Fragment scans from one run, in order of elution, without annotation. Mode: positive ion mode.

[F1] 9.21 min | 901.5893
531.2399,"19"  559.2375,"19"  563.2679,"52"  564.2731,"16"  591.2641,"100"  592.2656,"35"  623.2897,"70"  624.2889,"30"  869.5599,"16"  901.5917,"51"

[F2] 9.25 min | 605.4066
163.0788,"4"  225.0827,"10"  433.2611,"7"  489.3206,"4"  493.2787,"12"  494.2698,"5"  545.3867,"14"  546.3813,"8"  602.4492,"6"  605.4081,"100"

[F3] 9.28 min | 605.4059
225.0786,"16"  433.2692,"11"  493.2854,"10"  494.2830,"5"  545.3845,"17"  546.3849,"8"  602.4389,"14"  602.5820,"8"  603.4456,"12"  605.4083,"100"

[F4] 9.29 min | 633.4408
159.0850,"8"  260.1300,"6"  269.2860,"6"  295.2392,"7"  312.2699,"8"  330.2639,"7"  612.4940,"6"  630.4939,"10"  631.4857,"14"  633.4446,"100"

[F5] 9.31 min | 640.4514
631.5720,"1"  637.4078,"1"  637.5280,"1"  638.4927,"4"  640.4501,"100"

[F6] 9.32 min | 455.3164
45.0630,"4"  201.0750,"3"  265.1284,"3"  315.1528,"6"  316.1683,"3"  329.1681,"7"  337.1576,"3"  452.3302,"6"  453.3297,"8"  455.3134,"100"

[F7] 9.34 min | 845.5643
523.2711,"42"  539.2672,"24"  549.2531,"45"  550.2560,"17"  566.2538,"20"  567.2632,"88"  568.2654,"37"  571.2245,"27"  827.5570,"17"  845.5677,"100"

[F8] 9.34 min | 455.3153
228.1529,"6"  274.0351,"5"  315.1628,"13"  326.2101,"6"  329.1905,"5"  394.4028,"4"  413.2581,"14"  416.3090,"6"  453.3372,"7"  455.3123,"100"

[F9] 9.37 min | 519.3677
326.2792,"4"  381.7200,"4"  407.2463,"7"  408.2453,"5"  477.3137,"4"  501.3832,"4"  515.4417,"4"  516.4291,"5"  517.3776,"15"  519.3672,"100"

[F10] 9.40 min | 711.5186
402.2554,"8"  606.4768,"13"  607.4750,"5"  616.6977,"5"  624.4905,"9"  666.4357,"5"  677.7228,"6"  708.5395,"5"  709.5375,"12"  711.5226,"100"

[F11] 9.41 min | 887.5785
531.2404,"39"  549.2502,"42"  550.2596,"32"  591.2617,"58"  592.2624,"39"  608.2664,"27"  609.2731,"100"  610.2753,"43"  611.2562,"24"  887.5734,"90"

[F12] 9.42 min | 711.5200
233.1094,"5"  495.2526,"5"  588.4393,"4"  606.4849,"16"  607.4574,"7"  624.4733,"7"  693.5165,"8"  708.4752,"6"  709.5281,"5"  711.5162,"100"

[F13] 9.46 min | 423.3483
244.1176,"80"  261.1266,"57"  337.1342,"46"  359.4255,"31"  361.1558,"37"  368.6813,"100"  421.2401,"86"

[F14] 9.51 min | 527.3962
216.0602,"52"  243.1352,"100"  247.0847,"55"  302.1807,"91"  393.1631,"61"  482.8308,"68"  491.4130,"57"  521.2455,"61"  525.4111,"84"  527.3961,"82"

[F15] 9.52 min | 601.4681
177.0917,"27"  193.1214,"47"  295.1933,"27"  337.2341,"60"  338.2401,"22"  409.2987,"16"  455.3341,"100"  456.3413,"21"  497.3839,"23"  599.4672,"15"

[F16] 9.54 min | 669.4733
666.5291,"2"  667.5221,"1"  669.4733,"100"

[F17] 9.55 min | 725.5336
453.2838,"5"  467.3187,"5"  592.4973,"6"  620.4868,"11"  621.4852,"5"  622.4953,"4"  639.5157,"7"  685.4427,"6"  722.6072,"4"  725.5338,"100"

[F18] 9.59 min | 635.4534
252.0291,"2"  310.2415,"3"  323.2694,"2"  356.2385,"3"  441.4553,"2"  492.9970,"3"  507.4823,"2"  591.1796,"2"  633.4578,"4"  635.4533,"100"

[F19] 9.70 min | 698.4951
352.0793,"1"  384.1400,"1"  419.3060,"1"  471.1640,"1"  471.3301,"1"  545.2084,"1"  694.1341,"1"  695.5283,"2"  696.5495,"1"  698.4954,"100"

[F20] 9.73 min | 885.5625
549.2551,"17"  550.2607,"9"  559.2355,"8"  591.2640,"30"  592.2640,"15"  608.2674,"19"  609.2733,"100"  610.2744,"35"  611.2740,"8"  885.5623,"42"

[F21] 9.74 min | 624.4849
267.9383,"4"  331.9342,"4"  342.2270,"8"  343.2363,"6"  476.0055,"7"  540.0187,"10"  621.5321,"5"  622.0380,"38"  622.5103,"4"  624.4854,"100"

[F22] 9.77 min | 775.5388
495.2952,"16"  496.2944,"3"  497.2831,"2"  514.4074,"2"  521.3127,"9"  522.3163,"3"  613.4809,"2"  773.5019,"5"  773.6320,"7"  775.5413,"100"

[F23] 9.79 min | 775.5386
263.2323,"5"  473.3112,"4"  495.2897,"18"  496.3049,"6"  521.3108,"11"  688.5127,"4"  772.3000,"4"  772.6373,"4"  773.6254,"13"  775.5405,"100"

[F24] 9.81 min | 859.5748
503.2475,"30"  504.2510,"15"  549.2523,"77"  550.2558,"22"  563.2341,"21"  581.2747,"49"  582.2789,"22"  827.5490,"24"  828.5511,"22"  859.5783,"100"

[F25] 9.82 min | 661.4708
207.0679,"7"  225.0778,"10"  402.2632,"8"  489.3205,"10"  549.3387,"6"  601.4468,"22"  602.4573,"6"  658.5089,"10"  659.5101,"7"  661.4692,"100"

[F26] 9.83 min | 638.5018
221.1970,"4"  295.1741,"5"  310.2285,"7"  356.2458,"10"  403.3912,"5"  559.4858,"4"  611.9420,"8"  635.4127,"5"  636.5252,"6"  638.4959,"100"

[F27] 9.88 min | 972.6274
578.2214,"16"  609.2408,"34"  634.3168,"17"  635.3146,"80"  636.3161,"24"  694.3294,"29"  695.3337,"14"  696.3229,"17"  913.6104,"24"  972.6289,"100"

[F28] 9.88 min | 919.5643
623.2390,"100"  624.2479,"26"  639.2683,"44"  640.2700,"25"  641.2514,"65"  642.2645,"39"  643.2783,"22"  902.5454,"21"  917.5829,"35"  919.5634,"26"

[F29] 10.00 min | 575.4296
250.1503,"6"  306.2724,"7"  350.1562,"6"  351.1828,"14"  409.2120,"6"  463.3173,"13"  572.5027,"6"  573.2606,"6"  573.4258,"7"  575.4324,"100"

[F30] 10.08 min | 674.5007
265.1757,"39"  337.2371,"100"  384.2498,"77"  402.2585,"100"  403.2531,"53"  425.3205,"33"  426.2698,"38"  638.4773,"36"  656.4812,"32"  674.5076,"74"

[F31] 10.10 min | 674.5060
177.0900,"23"  193.1218,"33"  265.1826,"56"  266.1778,"23"  337.2359,"100"  338.2360,"18"  402.2606,"35"  425.3209,"27"  426.2620,"25"  497.3807,"24"

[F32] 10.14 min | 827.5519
477.2725,"5"  503.2464,"34"  504.2542,"19"  521.2596,"20"  522.2629,"12"  549.2482,"100"  550.2526,"22"  551.2574,"7"  823.5408,"4"  827.5537,"30"

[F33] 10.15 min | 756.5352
243.1227,"4"  339.2914,"4"  373.9757,"6"  431.3216,"4"  458.1788,"4"  523.0956,"6"  701.1722,"5"  752.6399,"9"  753.6439,"10"  756.5349,"100"

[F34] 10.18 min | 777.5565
236.1560,"5"  312.2779,"4"  495.2936,"13"  496.2923,"6"  523.3296,"12"  524.3303,"4"  537.2743,"3"  666.2054,"3"  775.5619,"5"  777.5538,"100"

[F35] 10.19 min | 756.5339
239.2025,"5"  509.8690,"4"  608.2891,"4"  642.4159,"4"  745.6422,"4"  753.6278,"8"  754.0004,"4"  754.2485,"8"  754.6337,"5"  756.5331,"100"

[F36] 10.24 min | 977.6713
253.1030,"15"  549.2535,"100"  551.2834,"24"  568.2569,"27"  593.2118,"26"  777.5349,"15"  827.5291,"21"  828.5624,"36"  889.5168,"31"  890.5400,"32"

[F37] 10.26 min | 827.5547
477.2491,"5"  503.2466,"34"  504.2525,"11"  521.2560,"22"  522.2547,"7"  548.2410,"3"  549.2513,"100"  550.2543,"40"  551.2561,"9"  827.5539,"27"

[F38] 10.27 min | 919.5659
304.1564,"40"  572.2242,"50"  579.2562,"46"  637.2763,"36"  639.2838,"83"  640.2771,"41"  641.2605,"100"  797.5523,"55"  917.5901,"64"  919.5730,"80"

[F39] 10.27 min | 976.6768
150.1249,"32"  503.2416,"28"  521.2168,"20"  537.2514,"20"  539.2345,"19"  549.2528,"100"  567.2359,"28"  611.2373,"28"  889.5471,"27"  972.6241,"20"

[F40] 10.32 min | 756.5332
590.3740,"2"  599.5165,"1"  681.4288,"2"  689.2220,"1"  700.5647,"1"  727.7693,"2"  752.6367,"2"  753.5930,"1"  754.5701,"1"  756.5361,"100"

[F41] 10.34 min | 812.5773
150.1286,"100"  151.1307,"30"  484.3028,"24"  538.2500,"49"  539.2657,"37"  616.7295,"29"  757.0305,"22"  772.2823,"25"  809.0254,"40"  809.5968,"58"

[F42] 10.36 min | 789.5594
251.0889,"27"  279.0886,"38"  297.1013,"42"  298.1248,"25"  777.8016,"31"  785.5536,"71"  786.0674,"60"  786.5634,"100"  787.0512,"29"  787.5312,"57"

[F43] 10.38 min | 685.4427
347.2754,"3"  384.2401,"4"  426.2528,"4"  430.2896,"4"  532.3505,"4"  639.5432,"3"  682.5559,"4"  683.3929,"5"  683.5342,"15"  685.4406,"100"

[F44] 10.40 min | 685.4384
60.0927,"5"  398.2354,"5"  521.8571,"5"  534.2643,"5"  604.4119,"5"  619.5189,"5"  682.5413,"5"  683.5488,"14"  683.8403,"5"  685.4371,"100"

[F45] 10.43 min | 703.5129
327.2425,"5"  479.2707,"12"  480.2662,"6"  591.3872,"22"  592.4023,"8"  594.4029,"5"  701.5348,"25"  701.7759,"8"  701.9623,"5"  703.5177,"100"

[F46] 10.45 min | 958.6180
531.2523,"34"  591.2656,"100"  592.2644,"87"  620.2859,"40"  621.2985,"92"  622.3107,"33"  680.3171,"37"  869.5605,"38"  955.6084,"37"  958.6137,"91"

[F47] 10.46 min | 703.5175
461.2518,"5"  479.2567,"4"  561.4930,"3"  567.7640,"3"  591.3912,"15"  592.3884,"6"  607.8647,"3"  699.3673,"4"  701.5333,"8"  703.5184,"100"

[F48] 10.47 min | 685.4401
358.2663,"12"  360.3810,"13"  381.9194,"10"  426.2708,"12"  471.1779,"9"  624.7022,"11"  629.4592,"9"  682.5200,"15"  683.5388,"68"  685.4443,"100"

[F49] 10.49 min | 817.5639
150.1293,"7"  495.2574,"8"  537.2488,"13"  538.2587,"32"  539.2661,"64"  540.2667,"36"  541.2708,"8"  785.5483,"10"  815.5556,"13"  817.5704,"100"

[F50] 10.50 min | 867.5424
559.2278,"69"  583.2596,"45"  584.2653,"43"  585.2696,"48"  587.2548,"58"  591.2621,"85"  863.5600,"100"  864.5510,"40"  865.5222,"43"  867.5377,"100"

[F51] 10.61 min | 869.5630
518.2518,"6"  531.2479,"9"  532.2540,"5"  588.2382,"7"  591.2632,"100"  592.2662,"34"  593.2681,"10"  866.5341,"6"  867.5280,"28"  869.5626,"71"

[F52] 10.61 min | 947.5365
521.2215,"26"  537.2294,"100"  591.2570,"40"  609.2155,"85"  610.2169,"27"  669.2297,"33"  821.5461,"30"  888.5194,"31"  945.5802,"33"  947.5436,"53"

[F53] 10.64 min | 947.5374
521.2402,"55"  522.2355,"44"  537.2308,"58"  565.2247,"69"  591.2572,"49"  609.2205,"64"  610.2117,"60"  669.2316,"56"  887.5076,"50"  947.5373,"100"

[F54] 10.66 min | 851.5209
551.2662,"5"  553.2356,"5"  568.2698,"7"  569.2610,"9"  571.2205,"100"  572.2212,"52"  573.2249,"27"  575.1969,"5"  847.5645,"20"  848.5764,"6"

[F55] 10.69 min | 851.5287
535.2462,"8"  551.2677,"8"  568.2741,"12"  569.2601,"10"  571.2211,"100"  572.2214,"43"  573.2194,"27"  574.2325,"13"  847.5665,"25"  848.5793,"13"

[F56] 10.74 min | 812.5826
150.1329,"64"  151.1307,"86"  339.3032,"32"  373.3226,"37"  513.1273,"34"  536.2518,"100"  538.3092,"37"  733.4727,"49"  752.5514,"36"  810.5079,"54"

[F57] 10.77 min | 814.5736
184.0768,"13"  207.1311,"14"  377.1630,"11"  514.2254,"13"  537.2435,"13"  538.2404,"10"  539.2562,"22"  811.1119,"10"  811.6658,"16"  814.5791,"100"

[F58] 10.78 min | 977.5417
520.1838,"31"  582.2295,"27"  593.2176,"41"  594.2250,"28"  631.2618,"63"  871.5045,"100"  872.5214,"40"  909.5577,"33"  910.5543,"54"  931.5293,"39"

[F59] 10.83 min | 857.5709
549.2595,"86"  550.2539,"38"  551.2535,"32"  553.2762,"34"  580.2800,"26"  581.2796,"92"  815.0564,"28"  825.5355,"42"  826.5447,"28"  857.5583,"100"

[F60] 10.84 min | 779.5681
254.1690,"8"  384.3526,"10"  497.3233,"24"  498.3186,"16"  501.3976,"7"  522.4106,"7"  623.4442,"9"  776.5326,"8"  777.5764,"18"  779.5719,"100"

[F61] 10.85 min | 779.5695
224.1268,"14"  237.1509,"14"  313.2734,"17"  382.3930,"15"  483.3073,"16"  497.3012,"36"  523.3316,"19"  568.3414,"12"  777.5260,"17"  779.5667,"100"

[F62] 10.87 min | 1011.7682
408.3485,"57"  609.2264,"47"  639.4626,"100"  641.4792,"45"  731.5286,"45"  803.0530,"43"  839.5703,"43"  909.5509,"74"  946.3691,"62"  1009.6399,"67"

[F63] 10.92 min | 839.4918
503.2411,"36"  539.2632,"40"  564.2590,"47"  565.2434,"94"  566.2478,"55"  567.2579,"31"  583.2484,"25"  837.4875,"45"  837.6865,"100"  839.4995,"75"

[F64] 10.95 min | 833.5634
496.2437,"31"  523.2290,"68"  524.2499,"49"  525.2264,"23"  555.2532,"51"  556.2606,"31"  583.9636,"24"  801.5494,"35"  830.3235,"24"  833.5542,"100"

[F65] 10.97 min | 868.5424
408.2584,"24"  517.2554,"39"  571.2447,"26"  583.2532,"40"  591.2661,"35"  827.5704,"24"  864.6886,"25"  865.5227,"63"  866.5184,"38"  868.5356,"100"

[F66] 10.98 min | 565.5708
281.2927,"34"  282.2835,"100"  299.3101,"36"  300.3109,"24"  309.3312,"35"  310.3119,"60"  311.3073,"20"  327.3364,"21"  562.4085,"20"  563.3236,"24"

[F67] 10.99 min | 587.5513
272.7387,"1"  389.2043,"2"  456.3795,"1"  494.3285,"1"  529.3104,"1"  541.2416,"1"  542.2119,"2"  548.1746,"2"  585.4357,"3"  587.5485,"100"

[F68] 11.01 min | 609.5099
282.2796,"14"  283.2713,"39"  309.3368,"7"  310.3093,"10"  353.2645,"8"  366.3595,"9"  537.2448,"8"  607.2362,"8"  607.9119,"11"  609.5094,"100"

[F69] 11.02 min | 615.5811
327.1781,"5"  388.3245,"5"  394.4662,"7"  470.3758,"6"  475.7553,"8"  555.4672,"7"  599.0328,"5"  612.4311,"8"  613.7570,"7"  615.5837,"100"

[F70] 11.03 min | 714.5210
197.0816,"21"  363.2304,"22"  407.1772,"23"  416.1921,"37"  434.2189,"42"  436.2204,"100"  437.2162,"39"  661.4589,"25"  702.6417,"25"  711.5721,"72"

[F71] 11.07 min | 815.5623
511.2659,"26"  536.2514,"11"  536.3882,"12"  537.2497,"100"  538.2578,"28"  539.2452,"29"  811.6786,"12"  812.0381,"12"  813.7031,"14"  815.5616,"72"

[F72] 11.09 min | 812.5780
150.1496,"26"  393.7196,"23"  477.2303,"19"  480.4946,"25"  536.2591,"22"  537.2502,"100"  539.2615,"24"  663.4278,"21"  687.2654,"20"  810.5100,"28"

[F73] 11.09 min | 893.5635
568.2535,"50"  594.2378,"41"  610.2725,"47"  611.2784,"49"  612.2544,"100"  613.2502,"50"  872.5341,"43"  889.5863,"63"  890.5556,"85"  891.5502,"55"

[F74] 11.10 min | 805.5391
453.1975,"22"  499.2339,"38"  523.2613,"22"  526.2255,"41"  527.2291,"100"  528.2337,"38"  801.5573,"28"  802.5671,"20"  803.5392,"16"  805.5405,"27"

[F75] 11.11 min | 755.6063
446.1961,"21"  460.3647,"18"  477.3788,"23"  698.3563,"28"  737.0854,"21"  750.9784,"19"  752.6457,"39"  752.8488,"24"  753.6454,"37"  755.6088,"100"

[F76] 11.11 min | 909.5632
537.2288,"56"  539.2344,"44"  609.2327,"77"  610.2423,"88"  611.2373,"49"  627.2596,"100"  628.2505,"72"  631.2541,"71"  905.5658,"98"  906.5762,"48"

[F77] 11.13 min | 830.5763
504.2480,"13"  533.2534,"25"  534.2595,"12"  549.2471,"20"  550.2464,"18"  551.2682,"100"  552.2682,"13"  719.4698,"13"  827.3242,"14"  828.5566,"24"

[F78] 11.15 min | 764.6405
236.1507,"54"  336.7248,"22"  482.3968,"32"  500.3984,"32"  501.4000,"26"  584.8883,"23"  657.3992,"29"  761.5198,"31"  762.6105,"23"  764.6492,"100"

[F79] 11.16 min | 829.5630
533.2557,"18"  534.2591,"14"  535.2513,"13"  549.2426,"12"  550.2525,"27"  551.2667,"100"  552.2710,"49"  719.4654,"11"  827.5536,"17"  829.5665,"86"

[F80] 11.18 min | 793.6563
437.2066,"11"  517.2801,"10"  521.3767,"10"  754.1086,"11"  780.7023,"12"  788.7739,"10"  790.7982,"10"  791.4769,"15"  791.6249,"18"  793.6520,"100"

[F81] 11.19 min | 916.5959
505.2458,"15"  578.2783,"100"  579.2817,"53"  580.2846,"15"  607.2577,"9"  608.2627,"9"  638.2998,"15"  639.2816,"17"  898.5861,"11"  916.6003,"40"

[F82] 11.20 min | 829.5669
533.2599,"35"  534.2478,"17"  535.2585,"14"  549.2293,"7"  550.2545,"54"  551.2632,"100"  552.2698,"43"  553.2654,"19"  826.9655,"7"  829.5653,"80"

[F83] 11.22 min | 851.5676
346.1920,"42"  390.1818,"33"  513.2533,"19"  529.2816,"22"  571.2226,"100"  572.2369,"43"  573.2599,"65"  847.5652,"33"  848.5682,"20"  851.5660,"23"

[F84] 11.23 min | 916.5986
505.2432,"16"  578.2780,"100"  579.2802,"48"  580.2870,"12"  591.2701,"7"  607.2560,"8"  638.2966,"16"  639.2855,"12"  898.5852,"9"  916.6002,"54"

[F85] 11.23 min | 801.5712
449.2351,"45"  450.2465,"21"  451.2281,"10"  495.2744,"19"  522.2633,"30"  523.2671,"100"  524.2713,"49"  525.2554,"22"  526.2621,"13"  801.5745,"98"

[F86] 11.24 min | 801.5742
449.2373,"31"  450.2414,"25"  451.2319,"8"  495.2765,"13"  522.2650,"20"  523.2704,"69"  524.2673,"26"  525.2526,"30"  526.2574,"8"  801.5745,"100"

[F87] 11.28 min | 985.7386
503.2407,"12"  589.2039,"15"  592.2685,"12"  612.6994,"12"  708.3188,"25"  731.4986,"20"  732.5174,"22"  981.6676,"16"  983.6665,"14"  985.7444,"100"

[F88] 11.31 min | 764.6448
219.1823,"41"  236.1532,"100"  483.4195,"42"  500.3965,"88"  501.3977,"44"  595.4654,"44"  615.5587,"41"  757.6665,"65"  762.6006,"48"  763.0778,"59"

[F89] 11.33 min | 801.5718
449.2333,"30"  450.2391,"26"  451.2248,"27"  495.2790,"22"  522.2611,"27"  523.2697,"100"  524.2640,"31"  525.2500,"66"  526.2569,"18"  801.5715,"86"

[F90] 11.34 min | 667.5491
271.1094,"13"  345.1642,"12"  390.3398,"30"  486.3532,"10"  508.8477,"11"  584.5338,"10"  617.3789,"11"  663.4607,"13"  664.4717,"16"  667.5482,"100"

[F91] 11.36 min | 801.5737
449.2365,"49"  450.2401,"22"  451.2175,"31"  452.2081,"17"  522.2617,"42"  523.2700,"100"  524.2695,"45"  525.2483,"74"  526.2490,"15"  801.5753,"91"

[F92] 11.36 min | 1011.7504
409.7539,"15"  479.3355,"13"  515.2234,"11"  689.3058,"12"  731.5053,"38"  757.5396,"22"  839.5704,"12"  868.6884,"11"  962.6566,"12"  1011.7437,"100"

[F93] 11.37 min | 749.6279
285.2597,"7"  467.3116,"9"  472.1749,"9"  625.2761,"8"  709.3736,"9"  745.6021,"7"  746.5479,"7"  746.8334,"7"  747.5125,"7"  749.6378,"100"

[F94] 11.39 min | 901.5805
503.2303,"27"  519.2610,"24"  565.2448,"39"  623.2628,"84"  624.2762,"48"  625.2703,"50"  626.2824,"27"  627.2390,"27"  754.5289,"25"  901.5838,"100"

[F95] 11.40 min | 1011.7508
238.2275,"8"  625.2920,"9"  668.4781,"8"  731.5187,"32"  732.5042,"11"  757.5410,"18"  779.7053,"9"  910.5145,"7"  961.0947,"9"  1011.7555,"100"

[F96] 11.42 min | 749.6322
216.1071,"8"  236.1854,"12"  256.1241,"9"  456.3796,"9"  486.3813,"8"  709.4001,"9"  745.4684,"8"  746.5822,"13"  747.5452,"8"  749.6303,"100"

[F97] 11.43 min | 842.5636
491.2363,"16"  523.2712,"51"  539.2681,"20"  549.2524,"30"  550.2629,"26"  564.2554,"54"  565.2592,"49"  567.2595,"100"  827.5415,"47"  842.5583,"26"

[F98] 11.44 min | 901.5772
494.2577,"46"  559.2146,"47"  565.2455,"100"  566.2582,"46"  623.2575,"72"  624.2709,"95"  625.2589,"85"  626.2906,"61"  627.2426,"80"  901.5692,"88"

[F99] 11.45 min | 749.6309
236.1462,"11"  366.2497,"15"  407.2158,"15"  703.4531,"9"  705.4326,"10"  710.3851,"16"  745.1899,"9"  746.6002,"12"  747.5236,"11"  749.6271,"100"

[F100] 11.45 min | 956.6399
481.0397,"20"  485.2152,"20"  487.4645,"21"  549.2445,"36"  609.2695,"100"  610.2739,"22"  677.3083,"36"  684.5276,"33"  713.5659,"20"  954.5842,"29"

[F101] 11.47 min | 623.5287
150.1293,"21"  289.9515,"18"  298.2708,"7"  331.9460,"13"  413.2583,"9"  451.2058,"7"  475.9918,"11"  620.4188,"18"  621.6311,"6"  623.5256,"100"

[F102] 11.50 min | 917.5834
579.2598,"17"  589.2487,"41"  621.2722,"100"  622.2739,"67"  623.2565,"30"  639.2875,"39"  640.2805,"23"  899.5837,"26"  900.5791,"19"  917.5825,"40"

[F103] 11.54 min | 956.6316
549.2528,"28"  550.2487,"23"  591.2684,"15"  609.2734,"96"  610.2745,"28"  676.2304,"17"  677.3380,"21"  678.3334,"44"  679.3206,"17"  956.6288,"100"

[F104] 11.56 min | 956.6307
549.2462,"47"  550.2629,"22"  591.2674,"21"  592.2722,"29"  609.2744,"70"  610.2802,"40"  611.2732,"20"  678.3320,"40"  887.5658,"34"  956.6245,"100"

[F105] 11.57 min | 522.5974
231.0992,"11"  268.2933,"13"  269.2966,"13"  298.3369,"22"  299.3397,"12"  442.3936,"18"  479.2937,"17"  519.2988,"6"  520.2856,"17"  522.5924,"100"

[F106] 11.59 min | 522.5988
229.1169,"11"  267.8132,"8"  298.3479,"5"  299.3397,"9"  305.1357,"20"  413.2842,"16"  437.2199,"5"  459.8452,"6"  519.3859,"11"  522.6013,"100"

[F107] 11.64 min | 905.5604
537.2227,"70"  540.2323,"25"  555.2552,"30"  565.2637,"35"  567.2197,"37"  625.2706,"44"  627.2544,"50"  631.2551,"100"  903.5649,"35"  905.5574,"30"

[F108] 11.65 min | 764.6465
144.1065,"21"  236.1463,"18"  237.1465,"15"  500.4078,"81"  501.3917,"35"  761.4614,"13"  761.7015,"14"  762.1300,"17"  762.5821,"19"  764.6426,"100"

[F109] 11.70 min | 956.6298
531.2435,"17"  532.2430,"7"  559.2363,"18"  560.2373,"6"  591.2641,"100"  592.2661,"37"  593.2714,"7"  869.5577,"23"  870.5691,"18"  956.6318,"14"

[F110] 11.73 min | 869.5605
459.2280,"9"  531.2407,"37"  533.2556,"41"  534.2536,"17"  559.2349,"17"  591.2661,"59"  592.2692,"51"  593.2793,"100"  594.2811,"23"  867.5311,"12"

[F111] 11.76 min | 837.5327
514.2111,"12"  515.2447,"50"  516.2469,"10"  555.2773,"8"  558.2133,"8"  559.2324,"100"  560.2335,"31"  561.2414,"15"  583.2550,"20"  837.5286,"44"

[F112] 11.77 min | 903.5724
501.2265,"37"  565.2498,"51"  605.2647,"49"  606.2898,"34"  607.2604,"41"  623.2870,"34"  625.2819,"45"  626.2794,"50"  901.5865,"49"  903.5635,"100"

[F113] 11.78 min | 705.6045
302.1365,"8"  449.3553,"6"  452.2220,"6"  456.3388,"6"  488.2530,"6"  519.4427,"5"  537.3041,"6"  644.4050,"9"  703.5733,"5"  705.6035,"100"

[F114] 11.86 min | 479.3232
245.1247,"55"  261.0856,"49"  266.1196,"67"  390.2238,"62"  391.3075,"62"  393.2012,"62"  444.2294,"100"  458.2287,"65"  460.2513,"65"  461.2132,"65"

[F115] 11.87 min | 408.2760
217.0922,"53"  229.1073,"40"  237.1269,"38"  239.1190,"97"  242.8147,"46"  244.1775,"39"  251.1141,"60"  252.1203,"46"  260.1273,"100"  300.1785,"44"

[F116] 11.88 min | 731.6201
376.1981,"7"  446.2635,"4"  460.2691,"7"  506.3631,"4"  651.4472,"6"  672.4893,"7"  728.5223,"9"  728.6625,"6"  729.6517,"7"  731.6205,"100"

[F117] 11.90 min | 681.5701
283.2714,"16"  383.1788,"16"  414.3606,"16"  425.3322,"21"  537.2598,"14"  678.4522,"16"  678.5847,"19"  679.3789,"38"  679.5916,"100"  681.5681,"68"

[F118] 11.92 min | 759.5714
266.1363,"8"  288.8888,"8"  423.1920,"7"  532.2477,"9"  535.3171,"9"  591.2626,"22"  592.2808,"11"  647.4424,"11"  648.4568,"14"  759.5786,"100"

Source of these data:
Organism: Cyanobacteria
Mass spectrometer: microTOF LC
Study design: Extracts of freshwater cyanobacteria strains from a culture collection were profiled by LC-MS. Crude extracts and selected fractions (75% and 100% MeOH) after C8 chromatography were analysed. No explicit comparison is designed.
Preparation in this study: Crude extracts and 75% and 100% MeOH fractions after C8 chromatography; analysed by LC-MS on a microTOF LC instrument.
Method: microTOF LC
Setting: freshwater
Material: culture extract
Title: Freshwater Cyanobacteria Crudes and Fractions University of Hawaii at Manoa
Tags: Freshwater Cyanobacteria
